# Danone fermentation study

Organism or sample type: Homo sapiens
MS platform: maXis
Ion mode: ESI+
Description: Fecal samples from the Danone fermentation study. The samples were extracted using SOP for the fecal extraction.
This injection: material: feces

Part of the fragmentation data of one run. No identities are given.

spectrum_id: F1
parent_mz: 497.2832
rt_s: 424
ions:
  85.101: 5
  101.095: 4
  133.089: 5
  158.964: 6
  159.115: 4
  184.210: 4
  197.110: 3
  226.940: 5
  231.915: 3
  233.172: 4
  261.119: 3
  283.176: 9
  311.300: 4
  313.211: 4
  328.321: 3
  329.272: 3
  406.139: 6
  441.143: 3
  441.181: 6
  441.215: 11
  442.215: 3
  443.023: 3
  457.341: 5
  479.398: 16
  479.880: 3
  494.341: 4
  494.817: 3
  495.261: 12
  495.344: 18
  497.279: 100

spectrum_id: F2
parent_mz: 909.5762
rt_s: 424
ions:
  81.047: 4
  149.053: 4
  241.141: 4
  262.158: 5
  289.145: 5
  298.361: 5
  324.132: 5
  349.183: 5
  411.304: 4
  429.256: 5
  437.148: 4
  438.226: 4
  440.028: 5
  620.322: 4
  665.461: 4
  705.804: 4
  710.785: 7
  746.593: 5
  785.263: 4
  805.525: 10
  811.487: 4
  818.784: 4
  863.497: 4
  863.571: 12
  864.576: 5
  865.566: 5
  888.884: 5
  905.496: 24
  905.554: 5
  905.647: 5
  906.006: 18
  906.509: 18
  906.633: 6
  907.011: 11
  907.528: 19
  909.576: 100

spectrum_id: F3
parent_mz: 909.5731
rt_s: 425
ions:
  141.168: 3
  183.102: 4
  226.949: 3
  249.105: 6
  253.124: 3
  287.160: 5
  299.144: 3
  327.200: 4
  401.967: 3
  407.204: 5
  407.666: 4
  453.019: 4
  487.365: 3
  492.271: 4
  520.267: 4
  719.486: 4
  722.985: 7
  742.333: 4
  777.179: 3
  783.587: 6
  793.097: 3
  805.523: 8
  833.457: 3
  838.617: 6
  850.001: 3
  863.534: 7
  863.575: 10
  864.579: 4
  888.136: 5
  905.507: 12
  906.030: 3
  906.504: 7
  906.583: 5
  907.548: 26
  907.598: 10
  909.572: 100

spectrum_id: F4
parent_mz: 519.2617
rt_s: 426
ions:
  121.099: 2
  133.062: 2
  154.039: 4
  163.027: 1
  188.127: 2
  189.016: 1
  189.115: 2
  195.111: 1
  204.076: 2
  206.920: 2
  244.885: 2
  251.045: 6
  251.140: 3
  251.173: 1
  253.047: 2
  277.187: 2
  305.209: 1
  307.124: 2
  308.122: 2
  327.206: 2
  329.139: 1
  337.058: 2
  337.097: 4
  363.169: 7
  364.302: 2
  419.231: 2
  451.179: 2
  453.187: 1
  469.015: 2
  475.292: 4
  476.294: 5
  510.331: 2
  516.366: 20
  517.347: 12
  519.260: 100

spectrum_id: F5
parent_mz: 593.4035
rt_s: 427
ions:
  85.104: 3
  89.061: 3
  121.103: 3
  123.057: 3
  175.106: 3
  225.092: 2
  337.098: 3
  411.365: 20
  412.367: 10
  429.369: 6
  465.243: 3
  518.827: 3
  589.435: 7
  590.377: 8
  590.433: 83
  590.883: 10
  591.021: 3
  591.190: 3
  591.324: 3
  591.389: 15
  591.434: 30
  593.404: 100

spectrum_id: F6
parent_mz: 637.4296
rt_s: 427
ions:
  105.034: 3
  165.095: 2
  236.123: 2
  276.198: 2
  287.150: 2
  325.197: 21
  326.205: 3
  336.161: 2
  337.082: 2
  337.108: 5
  343.182: 2
  376.200: 2
  403.253: 2
  430.915: 2
  434.320: 2
  451.228: 2
  475.380: 2
  499.283: 2
  509.268: 5
  510.250: 2
  516.837: 2
  519.255: 5
  523.296: 3
  530.906: 2
  551.289: 2
  560.522: 2
  562.212: 3
  612.352: 2
  627.387: 2
  633.407: 2
  633.449: 9
  634.460: 20
  635.137: 2
  635.389: 5
  635.462: 6
  637.430: 100

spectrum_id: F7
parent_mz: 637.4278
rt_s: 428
ions:
  123.080: 3
  133.084: 4
  164.082: 4
  171.065: 5
  177.113: 4
  226.951: 5
  271.146: 3
  325.199: 11
  326.195: 3
  327.207: 7
  331.172: 6
  337.103: 24
  338.111: 3
  362.924: 5
  373.992: 4
  381.132: 3
  409.154: 5
  441.244: 4
  473.327: 4
  491.339: 3
  509.280: 8
  511.279: 3
  519.267: 12
  520.280: 3
  526.841: 3
  617.342: 4
  633.445: 8
  634.370: 4
  634.472: 16
  634.875: 5
  635.181: 4
  635.344: 4
  635.412: 9
  635.468: 11
  637.429: 100

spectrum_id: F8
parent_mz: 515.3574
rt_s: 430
ions:
  95.049: 3
  102.955: 3
  161.121: 4
  177.120: 3
  193.119: 2
  198.074: 2
  252.135: 2
  254.901: 3
  256.074: 3
  261.109: 2
  264.928: 3
  277.177: 3
  283.268: 2
  285.085: 3
  289.119: 2
  307.100: 4
  321.237: 2
  329.091: 5
  337.106: 4
  347.231: 3
  363.170: 8
  365.176: 3
  416.296: 3
  439.279: 3
  445.237: 2
  477.332: 9
  481.331: 2
  485.760: 4
  495.354: 4
  497.369: 3
  499.364: 2
  511.599: 4
  513.236: 3
  513.328: 8
  513.359: 11
  515.355: 100

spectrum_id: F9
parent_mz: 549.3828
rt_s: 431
ions:
  85.102: 2
  117.090: 3
  127.038: 2
  128.952: 2
  133.085: 2
  186.916: 2
  204.921: 2
  216.138: 2
  216.917: 2
  222.107: 2
  233.083: 5
  280.155: 2
  301.218: 2
  307.228: 2
  314.204: 2
  333.296: 2
  336.159: 2
  337.101: 12
  339.034: 3
  375.253: 2
  381.188: 2
  383.948: 3
  421.219: 2
  463.253: 2
  471.318: 2
  496.969: 3
  543.225: 2
  544.376: 2
  546.348: 4
  546.408: 13
  547.277: 2
  547.364: 9
  547.400: 7
  547.828: 2
  547.866: 3
  549.376: 100

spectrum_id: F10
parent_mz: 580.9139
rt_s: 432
ions:
  81.031: 70
  101.096: 38
  115.074: 56
  175.133: 72
  186.133: 100
  215.147: 72
  233.174: 84
  234.171: 37
  244.169: 47
  315.181: 42
  379.049: 43
  519.278: 35
  544.404: 35
  561.389: 39
  563.377: 42
  567.444: 41
  572.225: 43
  578.969: 42
  579.352: 85
  579.400: 91

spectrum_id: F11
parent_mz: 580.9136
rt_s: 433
ions:
  99.083: 61
  115.073: 37
  117.090: 55
  157.122: 48
  175.113: 42
  186.128: 54
  215.146: 75
  216.159: 34
  233.183: 52
  244.166: 53
  273.200: 53
  274.188: 34
  302.211: 48
  331.228: 38
  389.257: 34
  447.306: 53
  499.127: 40
  525.055: 40
  545.359: 35
  572.415: 100
  572.893: 40
  579.369: 74

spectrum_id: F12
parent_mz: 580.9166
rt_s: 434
ions:
  81.032: 24
  100.075: 18
  117.090: 86
  173.122: 18
  175.133: 60
  186.122: 44
  215.141: 66
  221.124: 22
  233.170: 25
  270.998: 18
  273.182: 34
  291.211: 52
  296.336: 19
  389.253: 20
  449.253: 21
  466.738: 28
  478.685: 21
  500.610: 19
  534.102: 29
  551.323: 19
  552.086: 21
  572.400: 100
  578.456: 24
  578.847: 27
  579.357: 47
  580.920: 60

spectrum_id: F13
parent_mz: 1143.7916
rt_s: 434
ions:
  90.976: 2
  129.986: 2
  152.088: 3
  167.090: 3
  217.121: 3
  219.122: 5
  233.139: 3
  235.011: 2
  338.110: 3
  339.171: 3
  367.184: 2
  380.147: 2
  471.263: 3
  526.858: 2
  547.368: 2
  557.328: 2
  665.859: 3
  667.382: 3
  767.428: 3
  866.370: 3
  971.903: 2
  993.976: 3
  1015.286: 3
  1073.651: 3
  1089.688: 2
  1091.755: 3
  1093.915: 4
  1097.650: 3
  1110.095: 3
  1117.525: 2
  1124.682: 3
  1140.782: 3
  1140.893: 2
  1141.528: 2
  1141.740: 3
  1143.798: 100

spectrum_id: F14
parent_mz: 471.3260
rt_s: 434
ions:
  81.071: 3
  99.072: 3
  129.989: 4
  138.132: 3
  139.003: 2
  149.136: 4
  172.122: 3
  173.091: 3
  184.073: 3
  185.009: 2
  200.950: 10
  212.999: 3
  214.004: 4
  240.181: 2
  245.133: 3
  251.045: 8
  259.063: 3
  259.108: 4
  284.301: 3
  307.109: 12
  317.201: 3
  337.121: 4
  339.216: 2
  363.163: 5
  399.180: 6
  401.209: 4
  409.335: 4
  413.321: 3
  426.343: 2
  457.354: 3
  468.457: 6
  469.313: 8
  469.451: 10
  471.328: 100

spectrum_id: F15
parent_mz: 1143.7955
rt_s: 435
ions:
  155.088: 2
  216.920: 2
  217.182: 2
  234.177: 2
  250.111: 2
  281.189: 3
  304.150: 3
  379.155: 2
  385.182: 2
  429.747: 3
  433.732: 3
  447.705: 2
  491.239: 2
  497.346: 3
  601.112: 2
  609.001: 3
  631.417: 2
  634.490: 2
  645.859: 2
  657.312: 2
  692.585: 3
  695.050: 2
  769.407: 2
  770.914: 2
  780.163: 3
  786.985: 2
  931.433: 2
  988.834: 3
  993.720: 2
  1045.637: 3
  1045.995: 4
  1094.098: 4
  1119.508: 3
  1140.879: 2
  1141.630: 2
  1143.800: 100

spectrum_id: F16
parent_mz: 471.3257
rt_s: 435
ions:
  97.100: 4
  112.054: 4
  133.066: 5
  200.115: 5
  231.137: 6
  232.915: 5
  233.044: 3
  241.187: 5
  251.049: 9
  265.958: 4
  268.952: 5
  283.049: 5
  301.189: 4
  303.121: 9
  305.029: 4
  337.112: 5
  363.174: 6
  385.257: 7
  398.846: 7
  411.367: 4
  419.238: 10
  428.232: 4
  451.358: 5
  468.451: 6
  468.893: 5
  469.326: 15
  469.371: 5
  469.400: 4
  469.435: 6
  471.328: 100

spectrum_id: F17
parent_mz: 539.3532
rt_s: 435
ions:
  87.045: 10
  89.063: 5
  133.087: 9
  142.946: 5
  163.041: 6
  179.106: 8
  185.118: 6
  200.126: 5
  200.955: 8
  221.130: 5
  237.128: 6
  239.089: 8
  239.122: 6
  253.152: 6
  264.935: 7
  282.279: 5
  291.219: 6
  327.211: 7
  336.930: 5
  357.254: 6
  443.256: 6
  461.253: 5
  479.354: 5
  483.332: 5
  495.382: 6
  497.281: 5
  498.297: 9
  508.325: 6
  516.336: 6
  523.422: 9
  536.304: 12
  536.370: 9
  537.084: 5
  537.319: 15
  537.535: 6
  539.350: 100

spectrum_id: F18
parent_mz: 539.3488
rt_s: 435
ions:
  87.047: 7
  103.078: 5
  104.101: 5
  134.999: 6
  136.094: 6
  140.057: 5
  186.968: 5
  222.884: 5
  226.951: 5
  229.143: 10
  237.140: 6
  249.130: 6
  266.015: 7
  283.267: 6
  357.207: 7
  368.263: 5
  401.161: 5
  425.225: 6
  441.747: 5
  471.364: 5
  481.254: 5
  497.269: 23
  499.315: 6
  503.797: 5
  505.338: 5
  521.320: 5
  537.325: 6
  537.365: 5
  539.347: 100

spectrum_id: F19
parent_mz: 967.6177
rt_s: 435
ions:
  89.047: 5
  115.089: 5
  129.070: 5
  149.055: 4
  161.135: 6
  168.091: 5
  181.104: 4
  192.096: 4
  199.168: 7
  242.134: 5
  254.897: 4
  285.169: 5
  285.216: 5
  389.868: 6
  420.196: 4
  460.201: 5
  486.814: 6
  515.366: 6
  547.340: 5
  573.331: 5
  709.490: 4
  711.441: 6
  869.782: 5
  875.609: 5
  921.603: 8
  921.676: 5
  923.619: 5
  936.958: 6
  963.050: 5
  963.651: 12
  964.555: 8
  964.668: 5
  965.099: 5
  965.583: 10
  965.626: 12
  967.616: 100

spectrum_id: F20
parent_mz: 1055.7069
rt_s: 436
ions:
  81.029: 6
  89.058: 5
  96.920: 4
  107.070: 5
  158.101: 5
  181.098: 4
  200.949: 6
  205.119: 4
  221.113: 5
  226.956: 4
  233.178: 6
  283.149: 5
  303.030: 5
  316.826: 5
  321.198: 5
  325.190: 4
  479.252: 5
  615.387: 5
  658.809: 4
  681.279: 5
  725.810: 8
  774.422: 5
  780.347: 6
  843.565: 8
  866.176: 6
  875.480: 6
  947.878: 5
  995.683: 6
  1007.418: 5
  1009.711: 9
  1010.694: 5
  1011.719: 4
  1037.637: 7
  1051.705: 7
  1053.645: 5
  1055.713: 100

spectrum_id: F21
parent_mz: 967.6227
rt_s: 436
ions:
  87.041: 3
  164.941: 3
  285.164: 3
  333.227: 3
  355.699: 3
  420.881: 3
  426.240: 4
  446.995: 3
  460.083: 3
  538.657: 3
  621.326: 3
  706.399: 4
  752.470: 3
  761.136: 3
  787.365: 3
  818.605: 3
  822.556: 3
  853.193: 5
  863.952: 4
  909.915: 4
  921.612: 9
  923.622: 3
  935.131: 3
  936.021: 3
  950.003: 3
  963.627: 5
  964.049: 5
  964.558: 4
  964.604: 3
  964.670: 5
  965.431: 3
  965.517: 4
  965.590: 4
  965.668: 4
  965.894: 3
  967.619: 100

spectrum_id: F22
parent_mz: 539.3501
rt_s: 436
ions:
  87.044: 4
  117.091: 8
  128.153: 4
  135.003: 4
  165.094: 6
  175.130: 4
  177.120: 4
  191.094: 5
  200.116: 5
  200.933: 4
  217.145: 4
  218.091: 4
  229.142: 4
  235.134: 4
  239.127: 4
  252.879: 5
  261.118: 5
  286.981: 4
  295.142: 4
  301.719: 4
  303.225: 4
  319.220: 4
  322.236: 6
  367.182: 4
  421.083: 6
  475.918: 6
  497.292: 21
  516.356: 4
  516.870: 6
  517.261: 4
  524.425: 4
  527.358: 6
  536.331: 7
  537.389: 4
  537.537: 4
  539.349: 100

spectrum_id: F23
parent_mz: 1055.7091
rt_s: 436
ions:
  87.046: 7
  134.088: 6
  163.113: 7
  217.092: 5
  217.151: 6
  219.114: 5
  242.099: 5
  267.170: 6
  327.159: 7
  375.209: 6
  381.334: 7
  433.256: 7
  445.278: 9
  473.184: 6
  481.298: 6
  508.991: 5
  646.279: 6
  647.435: 5
  679.318: 7
  687.032: 5
  753.512: 6
  820.724: 5
  831.221: 8
  844.802: 8
  894.134: 8
  986.457: 6
  1025.924: 7
  1031.099: 5
  1033.663: 6
  1042.445: 5
  1051.724: 7
  1052.438: 7
  1052.773: 7
  1053.599: 8
  1054.189: 7
  1055.707: 100

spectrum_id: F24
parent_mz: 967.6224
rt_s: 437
ions:
  87.049: 4
  167.077: 4
  226.947: 8
  270.987: 4
  312.853: 5
  337.123: 3
  339.110: 3
  423.298: 4
  424.251: 4
  495.341: 3
  496.818: 5
  512.764: 6
  574.843: 3
  591.303: 5
  605.303: 4
  628.855: 4
  630.727: 4
  642.883: 3
  645.223: 3
  665.308: 3
  748.354: 4
  797.158: 5
  813.392: 3
  815.503: 3
  839.981: 5
  845.177: 4
  900.712: 5
  921.612: 13
  922.603: 5
  923.611: 4
  957.601: 4
  963.661: 4
  965.484: 4
  965.538: 7
  965.586: 5
  967.618: 100

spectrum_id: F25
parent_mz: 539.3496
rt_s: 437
ions:
  85.104: 10
  87.044: 9
  101.098: 11
  115.085: 18
  128.954: 11
  133.097: 14
  135.102: 8
  164.914: 8
  204.129: 8
  209.073: 14
  216.183: 13
  217.104: 9
  223.115: 8
  229.127: 9
  231.094: 12
  282.274: 19
  319.206: 9
  337.104: 15
  393.353: 9
  399.289: 10
  404.919: 10
  405.276: 8
  423.269: 9
  461.328: 9
  495.810: 9
  497.292: 11
  509.304: 11
  519.102: 12
  519.424: 11
  530.650: 8
  536.294: 8
  536.357: 8
  537.062: 11
  537.322: 23
  537.369: 25
  539.354: 100

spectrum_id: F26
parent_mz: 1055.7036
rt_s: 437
ions:
  186.806: 6
  190.051: 8
  199.115: 4
  212.164: 6
  263.171: 5
  284.152: 6
  355.266: 5
  367.195: 6
  444.898: 6
  505.342: 7
  520.281: 5
  546.513: 5
  552.653: 6
  569.229: 4
  578.867: 5
  592.806: 4
  604.361: 9
  631.283: 5
  654.843: 6
  753.351: 4
  765.312: 5
  805.499: 4
  849.385: 5
  856.848: 5
  861.342: 6
  892.657: 5
  1009.715: 7
  1017.905: 7
  1026.356: 5
  1051.701: 5
  1052.048: 6
  1052.206: 5
  1052.555: 5
  1052.729: 8
  1054.117: 5
  1055.712: 100

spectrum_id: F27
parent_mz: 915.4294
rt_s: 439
ions:
  179.068: 4
  259.036: 7
  315.096: 10
  471.175: 3
  499.245: 3
  527.235: 6
  545.240: 3
  601.312: 100
  602.315: 36
  603.319: 7
  677.973: 5

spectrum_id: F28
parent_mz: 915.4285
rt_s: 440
ions:
  179.068: 4
  259.032: 8
  315.100: 7
  471.191: 4
  499.233: 4
  527.240: 5
  545.249: 4
  601.313: 100
  602.228: 3
  602.316: 37
  603.317: 9
  677.972: 5
  789.999: 3

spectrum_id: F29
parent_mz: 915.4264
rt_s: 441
ions:
  179.069: 5
  259.038: 4
  315.097: 10
  471.181: 4
  545.252: 3
  601.313: 100
  602.315: 32
  603.316: 6

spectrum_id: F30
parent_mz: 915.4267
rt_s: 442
ions:
  179.067: 4
  259.035: 3
  315.094: 14
  499.240: 3
  527.243: 6
  545.249: 4
  601.249: 6
  601.312: 100
  602.316: 31
  603.316: 5

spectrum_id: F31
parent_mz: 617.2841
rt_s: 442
ions:
  90.975: 7
  151.074: 7
  163.056: 7
  164.924: 7
  177.109: 7
  186.128: 7
  187.143: 8
  197.076: 7
  215.128: 10
  229.138: 7
  259.105: 8
  261.128: 7
  267.064: 7
  273.189: 12
  276.198: 9
  314.236: 10
  338.108: 14
  346.100: 7
  401.282: 12
  410.866: 8
  452.289: 10
  457.302: 7
  526.174: 10
  529.307: 9
  533.237: 7
  582.384: 8
  604.377: 9
  612.033: 11
  613.426: 15
  613.926: 11
  614.429: 10
  614.483: 10
  615.416: 15
  617.289: 100

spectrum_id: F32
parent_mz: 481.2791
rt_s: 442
ions:
  86.098: 9
  128.954: 8
  144.078: 11
  165.097: 8
  179.104: 6
  209.162: 10
  230.937: 5
  263.126: 5
  282.905: 8
  301.279: 7
  355.177: 6
  418.253: 9
  425.211: 9
  426.211: 6
  438.237: 6
  441.245: 7
  443.351: 9
  477.477: 6
  479.271: 30
  479.414: 5
  479.449: 6
  481.280: 100

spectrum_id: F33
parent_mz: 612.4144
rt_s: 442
ions:
  85.103: 2
  165.094: 2
  186.158: 2
  215.149: 2
  295.152: 2
  302.216: 3
  360.756: 2
  387.242: 2
  389.257: 3
  411.359: 6
  418.258: 2
  429.380: 2
  463.295: 2
  479.179: 2
  485.737: 2
  588.367: 2
  601.919: 3
  608.868: 4
  609.343: 5
  609.394: 3
  609.426: 7
  609.934: 3
  610.293: 2
  610.420: 2
  610.848: 3
  612.415: 100

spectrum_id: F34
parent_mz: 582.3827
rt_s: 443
ions:
  99.907: 4
  152.996: 12
  162.981: 8
  173.002: 6
  180.987: 15
  185.113: 5
  188.996: 7
  191.013: 5
  195.137: 3
  198.997: 7
  207.009: 6
  216.990: 6
  234.998: 16
  237.053: 6
  239.115: 4
  244.989: 8
  262.995: 51
  267.153: 5
  302.213: 3
  320.058: 4
  337.072: 5
  375.119: 4
  399.329: 4
  449.194: 14
  450.186: 4
  452.706: 4
  505.254: 6
  506.258: 3
  523.278: 10
  532.336: 6
  552.826: 4
  575.356: 4
  575.797: 3
  579.325: 15
  580.323: 9
  582.386: 100

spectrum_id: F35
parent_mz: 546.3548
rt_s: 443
ions:
  81.031: 13
  101.059: 27
  122.057: 7
  128.951: 6
  143.070: 8
  158.077: 6
  168.095: 8
  186.911: 12
  233.082: 9
  258.727: 13
  261.141: 11
  269.951: 8
  278.290: 7
  280.128: 15
  286.178: 8
  311.262: 8
  313.987: 10
  333.181: 6
  337.061: 8
  337.097: 15
  338.112: 17
  412.918: 9
  418.365: 6
  421.237: 12
  475.320: 6
  488.300: 7
  506.003: 6
  509.809: 9
  510.246: 7
  528.865: 12
  535.373: 7
  543.099: 7
  543.380: 13
  544.339: 8
  544.831: 9
  546.356: 100

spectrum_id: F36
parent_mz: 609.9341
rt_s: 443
ions:
  99.114: 34
  115.074: 13
  117.093: 46
  119.085: 14
  157.124: 16
  175.137: 16
  186.920: 15
  200.953: 18
  213.172: 14
  215.149: 18
  229.158: 13
  233.186: 13
  244.172: 19
  273.192: 27
  393.343: 13
  417.280: 15
  445.304: 14
  449.206: 14
  489.345: 14
  542.580: 15
  564.353: 16
  575.342: 16
  575.842: 19
  604.385: 13
  606.269: 15
  607.367: 19
  607.417: 51
  608.366: 100

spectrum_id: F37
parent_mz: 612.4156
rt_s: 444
ions:
  81.032: 1
  99.082: 2
  115.077: 1
  117.092: 3
  135.108: 1
  175.132: 1
  186.127: 2
  186.147: 1
  215.143: 3
  233.180: 1
  244.163: 2
  273.187: 2
  505.337: 1
  575.839: 2
  582.869: 1
  601.424: 1
  601.924: 1
  604.409: 1
  608.880: 2
  609.345: 2
  609.417: 2
  609.866: 2
  609.941: 3
  610.390: 2
  610.445: 2
  612.416: 100

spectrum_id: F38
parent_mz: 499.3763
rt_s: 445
ions:
  118.920: 4
  133.964: 4
  151.071: 3
  158.966: 7
  169.089: 5
  186.912: 3
  226.953: 10
  240.875: 3
  249.913: 3
  261.081: 6
  261.105: 4
  301.726: 4
  332.219: 5
  346.139: 3
  375.204: 4
  397.833: 3
  399.227: 5
  413.312: 3
  425.257: 3
  445.084: 7
  463.326: 3
  474.708: 4
  479.303: 5
  482.292: 3
  485.313: 4
  496.255: 4
  496.322: 3
  496.367: 3
  497.187: 7
  497.355: 14
  499.371: 100

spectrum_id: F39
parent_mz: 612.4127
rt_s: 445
ions:
  117.090: 5
  137.099: 1
  157.113: 1
  175.133: 2
  186.124: 2
  215.139: 2
  244.164: 3
  302.202: 1
  331.727: 1
  337.103: 2
  360.246: 1
  487.315: 1
  489.026: 1
  575.345: 1
  601.413: 2
  601.919: 1
  608.874: 2
  609.343: 3
  609.927: 4
  610.409: 1
  610.493: 1
  610.691: 1
  610.896: 1
  612.415: 100

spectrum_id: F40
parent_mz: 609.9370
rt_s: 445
ions:
  117.091: 78
  175.133: 35
  186.122: 73
  200.948: 25
  215.148: 34
  233.172: 23
  244.166: 28
  273.187: 23
  291.214: 30
  302.204: 26
  313.192: 21
  323.082: 27
  331.235: 31
  340.720: 18
  367.986: 18
  447.292: 27
  575.838: 30
  591.414: 19
  601.438: 45
  601.595: 18
  601.920: 39
  607.415: 37
  608.370: 100
